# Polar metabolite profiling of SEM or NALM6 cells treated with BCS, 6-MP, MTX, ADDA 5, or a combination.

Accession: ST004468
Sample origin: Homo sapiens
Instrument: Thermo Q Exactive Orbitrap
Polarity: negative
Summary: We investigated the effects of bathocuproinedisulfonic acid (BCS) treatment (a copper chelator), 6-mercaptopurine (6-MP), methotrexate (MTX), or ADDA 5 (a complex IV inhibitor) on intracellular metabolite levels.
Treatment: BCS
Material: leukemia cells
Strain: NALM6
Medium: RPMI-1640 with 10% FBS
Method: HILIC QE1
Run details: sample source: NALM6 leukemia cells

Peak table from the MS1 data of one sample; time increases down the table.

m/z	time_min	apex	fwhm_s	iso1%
277.057	8.95	1.9e6	3	15
347.044	8.95	1.6e6	3	10
385.063	8.95	1.6e6	5	-
531.987	8.95	1.2e6	3	11
339.058	8.95	1.2e6	3	16
258.039	8.95	1.2e6	3	-
425.004	8.95	1.2e6	3	21
365.054	8.95	1.2e6	3	-
255.233	8.95	1.1e6	3	16
302.052	8.95	1.0e6	3	18
259.985	8.95	9.8e5	4	-
318.095	8.95	9.7e5	3	2
346.057	8.95	8.8e5	3	2
172.010	8.95	7.6e5	5	-
407.028	8.95	7.3e5	3	-
265.057	8.95	7.3e5	3	-
457.057	8.95	7.2e5	3	18
256.023	8.95	7.1e5	3	-
321.047	8.95	7.0e5	3	-
341.073	8.95	6.7e5	4	26
366.067	8.95	6.6e5	4	28
382.081	8.95	6.2e5	4	-
425.039	8.95	6.2e5	4	-
294.084	8.95	6.1e5	4	-
364.070	8.95	6.1e5	3	-
443.015	8.95	6.1e5	3	16
259.978	8.95	5.8e5	3	-
217.016	8.95	5.5e5	6	-
281.029	8.95	5.5e5	4	-
267.073	8.95	5.3e5	3	-
343.030	8.95	5.2e5	3	-
230.067	8.95	5.1e5	4	-
377.018	8.95	4.9e5	4	-
276.988	8.95	4.9e5	5	-
276.073	8.95	4.6e5	4	-
586.993	8.95	4.6e5	3	-
361.040	8.95	4.3e5	4	-
293.176	8.95	4.0e5	5	5
602.019	8.95	4.0e5	4	-
337.042	8.98	6.9e5	5	-
